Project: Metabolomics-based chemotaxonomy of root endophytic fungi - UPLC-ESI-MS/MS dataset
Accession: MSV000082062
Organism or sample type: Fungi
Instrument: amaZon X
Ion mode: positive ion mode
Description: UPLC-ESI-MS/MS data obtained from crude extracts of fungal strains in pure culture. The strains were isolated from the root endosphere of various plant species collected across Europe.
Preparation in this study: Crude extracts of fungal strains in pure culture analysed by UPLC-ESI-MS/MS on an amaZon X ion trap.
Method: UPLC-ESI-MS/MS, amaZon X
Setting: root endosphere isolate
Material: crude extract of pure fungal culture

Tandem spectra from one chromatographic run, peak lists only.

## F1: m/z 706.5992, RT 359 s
<366.349, 26>
<367.230, 13>
<380.350, 77>
<381.273, 26>
<398.306, 484>
<399.300, 149>
<400.313, 13>
<560.316, 1000>
<561.299, 359>
<562.330, 82>
<586.354, 11>
<704.389, 56>

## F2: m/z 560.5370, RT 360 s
<157.111, 18>
<195.085, 13>
<213.116, 16>
<254.029, 15>
<254.212, 17>
<364.303, 14>
<366.263, 56>
<367.330, 31>
<371.053, 19>
<378.053, 10>
<380.240, 116>
<381.282, 87>
<385.209, 20>
<397.255, 13>
<398.279, 1000>
<399.280, 258>
<400.329, 33>
<440.294, 17>
<441.897, 11>
<449.081, 23>
<517.210, 16>
<544.084, 11>

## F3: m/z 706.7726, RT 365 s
<265.148, 15>
<366.319, 49>
<380.181, 65>
<380.393, 11>
<381.334, 23>
<396.366, 14>
<398.262, 500>
<399.320, 107>
<560.297, 1000>
<561.265, 372>
<562.277, 91>
<586.303, 11>
<587.553, 14>
<674.335, 12>
<690.428, 10>
<692.291, 18>

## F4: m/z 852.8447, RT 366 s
<380.239, 71>
<398.292, 164>
<399.321, 31>
<525.096, 19>
<529.210, 16>
<531.178, 24>
<559.278, 19>
<618.108, 28>
<667.209, 15>
<705.648, 15>
<706.369, 1000>
<707.343, 472>
<708.325, 139>
<708.521, 24>
<712.366, 17>
<729.180, 16>
<815.897, 22>
<832.347, 33>
<833.182, 20>
<834.096, 33>
<850.305, 15>
<850.520, 27>

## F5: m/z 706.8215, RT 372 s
<253.165, 14>
<366.272, 21>
<380.267, 49>
<381.296, 25>
<384.275, 17>
<398.304, 420>
<399.315, 128>
<400.265, 18>
<560.319, 1000>
<561.289, 363>
<562.309, 55>
<691.289, 13>

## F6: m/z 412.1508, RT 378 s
<150.107, 42>
<173.062, 36>
<191.132, 26>
<206.166, 57>
<219.078, 84>
<225.097, 28>
<264.086, 26>
<267.134, 65>
<363.867, 34>
<366.205, 37>
<367.093, 30>
<375.218, 47>
<378.142, 27>
<382.186, 37>
<392.236, 144>
<393.186, 108>
<394.156, 75>
<395.231, 246>
<396.233, 116>
<397.266, 105>
<398.282, 37>
<410.250, 1000>

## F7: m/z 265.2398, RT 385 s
<138.990, 160>
<159.014, 30>
<163.046, 33>
<165.087, 49>
<171.013, 38>
<175.028, 76>
<177.030, 55>
<187.997, 33>
<189.116, 31>
<191.017, 36>
<203.054, 976>
<204.049, 72>
<205.047, 33>
<207.129, 37>
<219.054, 54>
<221.063, 30>
<228.151, 42>
<234.963, 31>
<245.076, 81>
<247.068, 1000>
<248.028, 78>
<250.106, 59>

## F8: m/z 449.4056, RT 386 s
<272.958, 72>
<291.012, 90>
<305.073, 92>
<308.968, 84>
<317.085, 63>
<319.105, 70>
<321.229, 57>
<335.145, 187>
<350.936, 74>
<353.063, 73>
<369.085, 57>
<389.121, 67>
<390.105, 266>
<391.202, 85>
<405.099, 59>
<412.193, 59>
<413.063, 140>
<415.123, 71>
<430.199, 216>
<431.103, 1000>
<432.124, 273>
<433.190, 114>

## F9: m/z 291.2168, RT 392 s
<123.086, 420>
<124.155, 38>
<151.013, 72>
<163.040, 46>
<167.012, 219>
<169.057, 106>
<193.025, 510>
<194.012, 34>
<194.988, 377>
<203.090, 73>
<204.977, 115>
<213.018, 161>
<220.963, 155>
<227.069, 117>
<229.022, 59>
<231.037, 128>
<245.085, 110>
<247.026, 42>
<249.036, 97>
<255.084, 136>
<273.054, 1000>
<274.038, 87>

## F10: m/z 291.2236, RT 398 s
<123.112, 470>
<141.122, 54>
<151.027, 90>
<167.001, 133>
<168.986, 153>
<181.059, 36>
<189.010, 70>
<193.030, 633>
<194.049, 49>
<194.974, 452>
<203.087, 50>
<204.997, 120>
<213.052, 166>
<220.973, 127>
<227.043, 125>
<229.048, 53>
<231.062, 139>
<245.039, 137>
<249.099, 92>
<255.020, 121>
<273.051, 1000>
<274.081, 143>

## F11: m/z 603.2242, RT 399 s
<313.052, 1000>
<314.068, 85>
<341.283, 31>
<366.207, 28>
<380.300, 195>
<381.249, 59>
<398.286, 823>
<399.309, 253>
<400.384, 51>
<409.002, 344>
<433.143, 24>
<455.086, 40>
<457.073, 33>
<489.022, 35>
<507.035, 677>
<542.285, 638>
<543.290, 275>
<544.297, 47>
<583.143, 66>
<585.146, 55>
<586.145, 50>
<587.117, 62>

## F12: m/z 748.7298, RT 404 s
<366.254, 19>
<367.323, 19>
<380.328, 147>
<381.288, 38>
<398.320, 99>
<399.279, 32>
<452.273, 10>
<456.198, 11>
<542.324, 31>
<586.364, 13>
<602.322, 1000>
<603.307, 427>
<604.345, 102>
<674.342, 12>
<675.275, 11>
<688.385, 377>
<689.359, 116>
<690.346, 57>

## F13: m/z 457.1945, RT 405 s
<137.137, 115>
<279.112, 131>
<281.046, 234>
<283.103, 146>
<309.152, 142>
<311.103, 250>
<321.086, 122>
<329.166, 98>
<351.173, 157>
<367.136, 128>
<369.107, 198>
<395.163, 112>
<401.163, 112>
<403.203, 145>
<419.161, 457>
<420.175, 190>
<421.194, 601>
<422.253, 394>
<437.178, 741>
<438.235, 512>
<439.218, 1000>
<440.178, 341>

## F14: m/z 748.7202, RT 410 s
<315.107, 56>
<341.022, 42>
<366.247, 38>
<380.268, 81>
<398.328, 49>
<399.265, 98>
<403.090, 44>
<422.326, 37>
<437.230, 48>
<455.040, 72>
<455.252, 111>
<456.103, 78>
<457.256, 393>
<497.246, 77>
<587.027, 49>
<602.309, 1000>
<603.294, 582>
<604.261, 131>
<688.373, 383>
<689.366, 140>
<729.268, 161>
<731.195, 88>

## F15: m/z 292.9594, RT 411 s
<107.131, 71>
<123.079, 552>
<125.097, 550>
<151.019, 136>
<169.022, 856>
<179.026, 132>
<181.032, 214>
<193.004, 150>
<195.019, 338>
<204.966, 149>
<207.171, 38>
<213.076, 49>
<222.955, 46>
<229.089, 95>
<231.053, 51>
<233.044, 51>
<247.178, 34>
<255.023, 41>
<257.028, 142>
<273.066, 100>
<275.060, 1000>
<276.021, 62>

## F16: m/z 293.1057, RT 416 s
<123.050, 567>
<125.099, 270>
<151.018, 163>
<163.066, 55>
<167.005, 102>
<169.023, 430>
<181.014, 111>
<192.996, 454>
<194.024, 81>
<194.982, 484>
<205.005, 61>
<213.050, 165>
<221.020, 89>
<227.111, 120>
<231.067, 102>
<245.040, 120>
<247.045, 71>
<255.072, 74>
<257.051, 83>
<273.057, 1000>
<274.031, 163>
<275.040, 346>

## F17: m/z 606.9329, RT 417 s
<284.992, 114>
<315.027, 1000>
<316.061, 516>
<317.035, 110>
<387.067, 126>
<445.126, 84>
<484.000, 84>
<507.026, 170>
<509.015, 205>
<542.064, 122>
<547.126, 123>
<565.158, 107>
<569.168, 110>
<570.100, 88>
<571.089, 211>
<573.195, 140>
<587.011, 413>
<587.264, 112>
<588.067, 302>
<589.065, 645>
<590.122, 529>
<591.091, 149>

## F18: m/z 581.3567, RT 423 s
<273.070, 84>
<275.025, 55>
<353.088, 42>
<371.170, 99>
<372.165, 35>
<389.147, 52>
<413.159, 51>
<423.136, 140>
<424.145, 36>
<441.096, 83>
<449.080, 39>
<465.094, 140>
<466.160, 45>
<467.059, 396>
<468.042, 117>
<483.087, 338>
<484.018, 50>
<493.077, 67>
<511.041, 103>
<545.127, 66>
<563.109, 1000>
<564.074, 245>

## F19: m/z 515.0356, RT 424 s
<223.034, 58>
<275.046, 24>
<287.076, 51>
<303.074, 48>
<329.109, 31>
<345.141, 1000>
<346.105, 195>
<347.139, 260>
<348.106, 29>
<363.173, 33>
<388.143, 22>
<413.205, 22>
<425.193, 23>
<443.169, 32>
<455.089, 29>
<469.242, 46>
<470.962, 27>
<477.140, 39>
<495.167, 257>
<496.126, 98>
<497.135, 124>
<498.147, 75>

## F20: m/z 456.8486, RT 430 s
<251.107, 224>
<255.109, 127>
<283.118, 94>
<295.064, 151>
<307.113, 253>
<309.154, 93>
<321.110, 85>
<323.131, 87>
<327.167, 81>
<333.095, 80>
<369.084, 90>
<403.191, 291>
<404.291, 105>
<409.217, 85>
<419.218, 369>
<420.202, 141>
<421.206, 489>
<422.242, 98>
<437.201, 982>
<438.214, 352>
<439.173, 1000>
<440.248, 188>

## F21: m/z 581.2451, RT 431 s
<273.060, 349>
<273.990, 94>
<275.043, 75>
<291.070, 125>
<331.075, 356>
<332.041, 94>
<371.082, 86>
<395.067, 99>
<413.083, 253>
<423.029, 142>
<424.029, 78>
<441.061, 91>
<448.998, 92>
<465.026, 108>
<467.059, 257>
<483.072, 358>
<483.962, 86>
<545.136, 110>
<562.068, 222>
<563.109, 1000>
<564.171, 270>
<565.102, 72>

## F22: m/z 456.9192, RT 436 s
<173.100, 68>
<259.066, 70>
<265.092, 67>
<281.099, 134>
<283.134, 77>
<299.107, 118>
<309.175, 73>
<311.159, 127>
<321.149, 81>
<323.140, 120>
<339.146, 124>
<351.227, 74>
<401.179, 101>
<403.166, 155>
<419.183, 175>
<420.157, 116>
<421.186, 698>
<422.230, 208>
<437.174, 837>
<438.164, 235>
<439.207, 1000>
<440.253, 210>

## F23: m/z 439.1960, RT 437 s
<237.100, 65>
<253.100, 71>
<279.135, 109>
<281.119, 355>
<282.132, 87>
<283.101, 136>
<295.136, 120>
<309.153, 102>
<311.086, 101>
<323.125, 71>
<339.176, 69>
<349.167, 88>
<351.181, 109>
<385.210, 65>
<393.253, 69>
<401.192, 134>
<403.211, 340>
<404.206, 114>
<419.199, 530>
<420.181, 160>
<421.200, 1000>
<422.198, 309>

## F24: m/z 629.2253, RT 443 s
<291.077, 62>
<303.140, 31>
<321.079, 53>
<331.004, 26>
<339.001, 122>
<348.976, 119>
<367.040, 27>
<413.180, 26>
<453.071, 55>
<471.042, 858>
<472.056, 214>
<489.038, 311>
<490.006, 61>
<513.042, 121>
<514.066, 31>
<515.012, 35>
<593.027, 166>
<594.067, 50>
<595.051, 36>
<611.038, 1000>
<611.715, 30>
<612.037, 274>

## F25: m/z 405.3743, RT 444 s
<177.130, 303>
<215.078, 117>
<241.097, 394>
<243.022, 162>
<261.094, 127>
<263.157, 137>
<265.100, 120>
<281.067, 188>
<283.197, 207>
<293.153, 162>
<307.191, 252>
<308.222, 177>
<317.153, 350>
<321.112, 215>
<335.185, 1000>
<336.115, 228>
<347.213, 148>
<349.146, 144>
<377.236, 658>
<378.183, 124>
<387.170, 925>
<388.223, 164>

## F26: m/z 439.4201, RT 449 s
<245.152, 140>
<265.154, 167>
<281.094, 117>
<283.166, 116>
<291.133, 88>
<297.092, 106>
<305.083, 134>
<307.182, 111>
<309.097, 91>
<323.165, 153>
<351.121, 92>
<369.150, 104>
<393.187, 132>
<401.213, 110>
<403.202, 351>
<404.262, 139>
<411.253, 104>
<419.187, 333>
<420.222, 238>
<421.215, 1000>
<422.218, 373>
<423.199, 173>

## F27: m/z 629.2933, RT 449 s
<291.016, 81>
<320.092, 48>
<330.944, 40>
<339.030, 88>
<348.939, 139>
<373.341, 43>
<453.150, 98>
<471.023, 1000>
<472.080, 268>
<473.165, 44>
<489.043, 362>
<490.014, 118>
<512.967, 132>
<514.061, 62>
<531.036, 76>
<575.101, 43>
<593.020, 223>
<594.133, 40>
<609.945, 94>
<610.183, 59>
<611.031, 989>
<612.030, 250>

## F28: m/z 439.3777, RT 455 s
<163.107, 69>
<189.066, 66>
<259.080, 58>
<263.189, 60>
<281.147, 57>
<299.113, 129>
<307.168, 58>
<309.120, 72>
<323.186, 81>
<333.114, 57>
<339.118, 141>
<351.201, 104>
<353.184, 54>
<369.106, 83>
<393.179, 67>
<395.172, 57>
<403.164, 182>
<411.249, 106>
<420.214, 346>
<421.195, 1000>
<422.239, 184>
<423.235, 69>

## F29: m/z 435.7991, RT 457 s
<267.129, 71>
<279.143, 102>
<291.083, 75>
<293.132, 88>
<295.094, 97>
<301.124, 73>
<305.083, 99>
<319.098, 314>
<321.102, 104>
<337.126, 752>
<338.072, 155>
<343.122, 81>
<347.168, 203>
<359.115, 91>
<361.098, 195>
<389.182, 101>
<399.179, 288>
<400.168, 68>
<407.172, 67>
<417.180, 1000>
<418.185, 296>
<419.176, 164>

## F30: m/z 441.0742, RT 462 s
<227.064, 154>
<255.119, 158>
<265.124, 185>
<289.085, 169>
<291.167, 457>
<292.180, 147>
<299.074, 136>
<307.041, 137>
<309.149, 142>
<317.094, 298>
<323.105, 148>
<335.151, 307>
<363.233, 172>
<387.264, 376>
<388.271, 154>
<403.193, 254>
<405.238, 1000>
<406.222, 324>
<421.212, 866>
<422.251, 147>
<423.193, 791>
<424.272, 220>

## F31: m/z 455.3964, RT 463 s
<199.044, 65>
<211.106, 72>
<213.052, 70>
<229.101, 93>
<231.086, 87>
<281.086, 74>
<289.108, 91>
<303.191, 63>
<307.164, 61>
<309.164, 141>
<327.092, 64>
<351.172, 91>
<391.196, 63>
<401.203, 73>
<403.160, 134>
<418.189, 69>
<419.211, 287>
<421.227, 129>
<436.183, 272>
<437.174, 1000>
<438.180, 259>
<439.235, 185>

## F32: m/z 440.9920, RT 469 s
<245.112, 79>
<263.107, 91>
<265.134, 87>
<281.102, 125>
<291.162, 101>
<299.088, 88>
<305.147, 116>
<321.193, 75>
<323.144, 171>
<335.196, 112>
<341.118, 74>
<351.149, 84>
<361.186, 81>
<381.175, 74>
<387.172, 89>
<393.203, 96>
<403.180, 176>
<405.163, 210>
<421.216, 1000>
<422.225, 291>
<423.235, 898>
<424.193, 144>

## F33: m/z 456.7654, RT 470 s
<229.064, 64>
<257.052, 100>
<265.174, 79>
<267.166, 89>
<293.152, 80>
<299.083, 89>
<309.152, 77>
<311.073, 61>
<337.130, 122>
<339.109, 77>
<341.112, 72>
<381.216, 75>
<403.203, 155>
<409.293, 123>
<419.161, 300>
<420.243, 68>
<421.239, 527>
<422.243, 131>
<437.191, 1000>
<438.197, 276>
<439.216, 850>
<440.205, 139>

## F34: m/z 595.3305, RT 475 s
<287.030, 102>
<291.069, 123>
<305.062, 79>
<317.023, 71>
<329.113, 56>
<367.066, 69>
<381.125, 259>
<399.091, 326>
<400.136, 86>
<409.122, 228>
<410.074, 96>
<427.098, 500>
<428.048, 81>
<437.087, 141>
<455.062, 118>
<479.081, 64>
<497.029, 148>
<549.125, 64>
<559.081, 304>
<560.114, 117>
<577.081, 1000>
<578.078, 233>

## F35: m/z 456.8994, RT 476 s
<165.159, 389>
<229.030, 70>
<259.074, 82>
<279.068, 65>
<281.056, 104>
<299.073, 128>
<315.084, 60>
<325.133, 63>
<351.087, 60>
<379.158, 63>
<393.217, 61>
<401.161, 61>
<403.208, 144>
<409.224, 89>
<419.224, 207>
<420.153, 109>
<421.241, 423>
<422.218, 93>
<437.224, 787>
<438.232, 280>
<439.207, 1000>
<440.211, 305>

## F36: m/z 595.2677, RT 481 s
<287.086, 88>
<291.099, 85>
<381.092, 196>
<391.039, 79>
<399.058, 246>
<400.286, 73>
<409.056, 233>
<410.078, 75>
<411.118, 79>
<427.085, 327>
<428.129, 70>
<437.066, 124>
<454.990, 98>
<497.088, 118>
<535.069, 63>
<549.108, 99>
<559.080, 167>
<560.054, 123>
<576.091, 173>
<577.085, 1000>
<578.068, 417>
<579.137, 73>

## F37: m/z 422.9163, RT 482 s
<243.135, 182>
<245.057, 133>
<257.097, 450>
<271.135, 138>
<277.094, 107>
<301.093, 118>
<305.151, 109>
<309.172, 129>
<317.168, 118>
<323.166, 136>
<333.195, 266>
<335.131, 240>
<337.155, 180>
<339.173, 137>
<341.128, 112>
<351.147, 413>
<353.156, 276>
<393.236, 188>
<403.186, 920>
<404.227, 252>
<405.242, 1000>
<406.293, 184>

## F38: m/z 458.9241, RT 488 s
<265.077, 94>
<267.149, 78>
<281.123, 76>
<283.081, 74>
<311.171, 161>
<313.140, 156>
<317.162, 84>
<325.181, 138>
<335.144, 90>
<343.166, 77>
<353.166, 246>
<371.144, 114>
<405.303, 85>
<413.208, 229>
<414.215, 68>
<421.242, 145>
<422.195, 103>
<423.192, 194>
<439.182, 476>
<440.203, 197>
<441.222, 1000>
<442.205, 275>

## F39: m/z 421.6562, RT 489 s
<251.169, 114>
<267.115, 156>
<279.165, 96>
<281.173, 85>
<288.990, 100>
<303.142, 138>
<307.107, 413>
<308.173, 129>
<309.095, 123>
<319.112, 86>
<323.116, 605>
<333.110, 195>
<347.221, 203>
<351.134, 222>
<363.278, 91>
<365.190, 137>
<385.231, 203>
<393.226, 134>
<402.141, 122>
<403.209, 1000>
<404.198, 241>
<405.238, 334>

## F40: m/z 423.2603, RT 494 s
<173.071, 96>
<277.108, 108>
<281.143, 83>
<283.113, 89>
<291.136, 90>
<295.083, 118>
<299.092, 172>
<307.129, 91>
<309.148, 134>
<333.154, 97>
<335.119, 188>
<339.153, 94>
<347.214, 81>
<349.166, 93>
<351.125, 292>
<353.163, 185>
<369.114, 151>
<387.194, 83>
<403.202, 498>
<404.186, 232>
<405.206, 1000>
<406.212, 229>

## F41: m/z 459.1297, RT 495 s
<281.114, 60>
<293.196, 53>
<299.073, 78>
<301.186, 60>
<313.164, 134>
<331.168, 80>
<353.159, 54>
<369.189, 53>
<371.193, 54>
<381.152, 53>
<395.243, 89>
<403.198, 60>
<405.261, 102>
<411.185, 74>
<421.224, 445>
<422.259, 209>
<423.189, 268>
<424.194, 84>
<439.211, 1000>
<440.198, 262>
<441.203, 631>
<442.226, 128>

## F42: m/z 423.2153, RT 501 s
<283.154, 94>
<289.044, 88>
<295.166, 88>
<297.094, 84>
<299.124, 133>
<307.119, 153>
<309.120, 163>
<321.097, 89>
<322.175, 85>
<323.180, 382>
<325.191, 137>
<335.121, 239>
<347.231, 114>
<351.122, 136>
<353.178, 221>
<365.197, 115>
<387.126, 127>
<395.202, 121>
<403.176, 356>
<404.198, 187>
<405.213, 1000>
<406.209, 129>

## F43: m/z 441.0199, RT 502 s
<179.087, 113>
<231.149, 89>
<261.068, 93>
<283.134, 80>
<299.114, 162>
<307.128, 92>
<309.180, 113>
<323.119, 131>
<335.143, 112>
<341.143, 177>
<353.202, 108>
<387.237, 125>
<393.255, 94>
<395.224, 92>
<403.272, 178>
<404.187, 81>
<405.181, 447>
<406.240, 119>
<421.208, 982>
<422.217, 279>
<423.248, 1000>
<424.213, 172>

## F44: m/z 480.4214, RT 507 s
<160.019, 23>
<303.097, 161>
<304.025, 24>
<305.062, 40>
<337.149, 32>
<340.058, 22>
<419.235, 23>
<421.118, 42>
<423.181, 22>
<434.115, 422>
<435.079, 117>
<435.251, 27>
<436.117, 153>
<437.226, 49>
<443.234, 35>
<444.105, 58>
<445.106, 33>
<451.193, 28>
<461.275, 90>
<462.126, 1000>
<463.111, 498>
<464.141, 222>

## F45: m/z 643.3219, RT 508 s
<249.084, 46>
<273.063, 206>
<275.039, 75>
<353.014, 76>
<371.135, 575>
<372.104, 166>
<423.079, 77>
<451.002, 58>
<475.034, 56>
<493.042, 132>
<494.021, 55>
<545.111, 290>
<546.057, 83>
<547.148, 52>
<554.993, 218>
<563.095, 1000>
<564.092, 198>
<565.112, 149>
<572.945, 256>
<573.951, 62>
<575.004, 193>
<625.077, 202>

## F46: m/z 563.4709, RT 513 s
<203.047, 99>
<231.029, 34>
<249.047, 106>
<273.078, 203>
<274.098, 34>
<275.026, 71>
<300.991, 35>
<353.034, 180>
<371.134, 992>
<372.087, 125>
<423.075, 302>
<424.094, 87>
<449.051, 43>
<465.080, 94>
<475.087, 453>
<476.070, 186>
<493.092, 606>
<494.048, 105>
<495.060, 52>
<545.120, 1000>
<546.109, 252>
<547.166, 76>

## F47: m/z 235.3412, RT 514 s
<119.080, 131>
<131.100, 199>
<133.130, 98>
<139.058, 238>
<144.043, 157>
<147.120, 404>
<151.133, 275>
<157.080, 497>
<159.082, 1000>
<161.108, 106>
<165.032, 123>
<167.028, 94>
<174.083, 104>
<175.065, 593>
<176.104, 304>
<185.102, 355>
<189.094, 727>
<191.129, 772>
<193.031, 239>
<203.076, 582>
<207.113, 284>
<217.022, 121>

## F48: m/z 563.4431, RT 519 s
<203.097, 46>
<231.114, 40>
<247.090, 54>
<249.063, 81>
<273.070, 168>
<275.041, 74>
<303.107, 54>
<353.045, 150>
<371.112, 1000>
<372.164, 197>
<423.095, 178>
<449.067, 40>
<465.127, 34>
<475.081, 273>
<476.080, 108>
<493.064, 298>
<494.063, 117>
<495.091, 55>
<527.132, 53>
<545.097, 727>
<546.099, 241>
<547.065, 43>

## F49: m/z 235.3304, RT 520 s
<119.111, 238>
<131.095, 253>
<133.066, 180>
<139.050, 298>
<144.056, 127>
<147.111, 244>
<151.058, 145>
<157.102, 395>
<159.140, 1000>
<160.803, 102>
<165.100, 117>
<167.064, 122>
<175.055, 636>
<176.059, 624>
<179.011, 245>
<185.074, 544>
<189.103, 879>
<191.120, 834>
<193.049, 357>
<202.997, 498>
<207.126, 562>
<216.807, 115>

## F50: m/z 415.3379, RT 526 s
<115.051, 27>
<117.082, 32>
<119.087, 1000>
<120.064, 128>
<126.960, 87>
<133.062, 125>
<134.035, 19>
<145.014, 31>
<151.002, 26>
<247.015, 51>
<259.073, 27>
<260.042, 23>
<277.045, 105>
<279.059, 88>
<293.209, 26>
<295.043, 345>
<368.932, 106>
<369.086, 27>
<370.039, 30>
<371.022, 29>
<397.120, 208>
<398.078, 47>

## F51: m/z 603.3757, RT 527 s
<313.042, 190>
<393.143, 55>
<435.100, 277>
<436.109, 56>
<437.109, 100>
<445.198, 60>
<446.054, 53>
<481.090, 76>
<488.048, 59>
<541.150, 178>
<542.082, 63>
<543.163, 93>
<545.280, 66>
<557.113, 71>
<559.144, 267>
<560.146, 114>
<561.134, 117>
<583.334, 161>
<584.260, 270>
<585.098, 1000>
<586.083, 357>
<587.106, 305>

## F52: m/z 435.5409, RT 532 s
<187.073, 128>
<241.143, 70>
<253.112, 128>
<254.115, 72>
<261.118, 164>
<263.112, 71>
<277.060, 132>
<278.090, 115>
<279.112, 348>
<280.086, 85>
<281.091, 272>
<305.064, 149>
<307.143, 170>
<319.175, 82>
<361.143, 89>
<389.156, 120>
<390.183, 94>
<399.199, 148>
<402.150, 179>
<416.203, 107>
<417.177, 1000>
<418.121, 244>

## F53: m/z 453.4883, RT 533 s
<241.056, 135>
<243.111, 116>
<249.104, 87>
<266.072, 74>
<277.064, 73>
<279.144, 177>
<280.096, 75>
<281.126, 163>
<297.118, 74>
<299.146, 147>
<361.143, 121>
<389.167, 111>
<407.196, 70>
<417.180, 461>
<418.209, 175>
<419.210, 89>
<424.197, 121>
<425.178, 80>
<434.186, 196>
<435.185, 1000>
<436.191, 246>
<437.184, 383>

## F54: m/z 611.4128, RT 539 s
<285.074, 78>
<291.126, 82>
<303.035, 201>
<321.054, 131>
<331.026, 81>
<348.972, 207>
<355.157, 72>
<373.082, 77>
<383.177, 116>
<453.067, 171>
<454.073, 91>
<471.043, 1000>
<472.054, 178>
<473.070, 72>
<489.006, 208>
<513.024, 286>
<551.198, 85>
<577.062, 283>
<592.301, 214>
<593.050, 813>
<594.139, 266>
<595.093, 538>

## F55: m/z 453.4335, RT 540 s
<177.089, 48>
<229.078, 53>
<277.055, 60>
<281.150, 101>
<297.161, 62>
<299.152, 59>
<319.075, 51>
<355.104, 46>
<379.244, 58>
<389.144, 61>
<391.243, 66>
<399.181, 61>
<407.250, 198>
<408.149, 84>
<409.191, 52>
<417.163, 288>
<418.125, 172>
<419.241, 115>
<434.259, 100>
<435.184, 1000>
<436.174, 341>
<437.187, 214>

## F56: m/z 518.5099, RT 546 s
<184.022, 1000>
<185.019, 78>
<500.252, 862>
<501.231, 252>
<502.202, 22>

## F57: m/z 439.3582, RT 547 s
<243.061, 89>
<257.184, 87>
<267.128, 81>
<281.182, 91>
<282.170, 115>
<283.132, 340>
<284.138, 440>
<297.109, 117>
<323.218, 110>
<351.085, 91>
<364.209, 80>
<392.190, 185>
<393.161, 207>
<395.219, 86>
<402.213, 122>
<403.174, 259>
<404.216, 141>
<411.293, 90>
<420.244, 655>
<421.238, 1000>
<422.246, 350>
<423.201, 259>

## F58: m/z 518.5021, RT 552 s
<184.061, 1000>
<185.021, 20>
<202.897, 10>
<282.116, 10>
<315.959, 11>
<415.178, 13>
<468.240, 12>
<471.397, 10>
<473.214, 11>
<475.318, 12>
<479.413, 13>
<484.228, 31>
<485.259, 11>
<499.254, 21>
<500.269, 783>
<501.249, 261>
<502.200, 39>
<502.383, 11>

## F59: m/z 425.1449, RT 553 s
<201.125, 132>
<227.153, 93>
<229.124, 148>
<257.135, 182>
<263.131, 127>
<265.126, 179>
<267.112, 101>
<281.151, 88>
<283.138, 389>
<293.163, 165>
<305.173, 82>
<307.184, 310>
<308.159, 83>
<319.181, 244>
<325.146, 327>
<337.137, 86>
<367.228, 94>
<389.226, 349>
<405.213, 267>
<406.200, 116>
<407.230, 1000>
<408.244, 268>

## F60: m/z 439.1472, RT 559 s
<229.112, 210>
<265.109, 67>
<267.152, 134>
<281.159, 59>
<283.091, 116>
<285.145, 59>
<293.136, 78>
<313.175, 72>
<323.218, 63>
<325.142, 75>
<363.208, 73>
<365.168, 94>
<369.131, 58>
<375.245, 62>
<393.297, 310>
<394.280, 120>
<403.191, 333>
<404.206, 114>
<419.256, 343>
<420.234, 109>
<421.211, 1000>
<422.229, 357>

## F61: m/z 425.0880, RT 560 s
<175.055, 213>
<229.085, 227>
<231.126, 263>
<264.216, 261>
<265.123, 205>
<282.294, 235>
<283.104, 394>
<305.135, 138>
<307.146, 235>
<319.207, 180>
<323.152, 189>
<339.225, 151>
<347.111, 186>
<353.201, 370>
<387.151, 138>
<387.324, 157>
<389.231, 665>
<396.291, 747>
<405.213, 1000>
<406.176, 387>
<407.203, 958>
<408.220, 775>

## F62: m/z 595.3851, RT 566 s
<321.110, 72>
<338.989, 76>
<349.097, 63>
<356.981, 64>
<367.106, 938>
<368.096, 215>
<369.112, 53>
<391.097, 158>
<409.105, 948>
<410.090, 299>
<411.125, 67>
<427.104, 976>
<428.060, 219>
<511.196, 60>
<531.019, 51>
<532.121, 42>
<535.109, 281>
<536.030, 53>
<559.022, 160>
<560.098, 100>
<577.062, 1000>
<578.073, 355>

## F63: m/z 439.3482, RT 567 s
<225.105, 75>
<229.038, 111>
<265.137, 86>
<269.116, 80>
<281.206, 100>
<285.092, 72>
<297.086, 82>
<299.101, 85>
<313.227, 76>
<323.096, 72>
<351.037, 110>
<356.214, 89>
<369.088, 98>
<393.228, 158>
<394.219, 62>
<403.169, 250>
<404.263, 85>
<411.209, 71>
<420.179, 223>
<421.231, 1000>
<422.255, 247>
<423.244, 272>
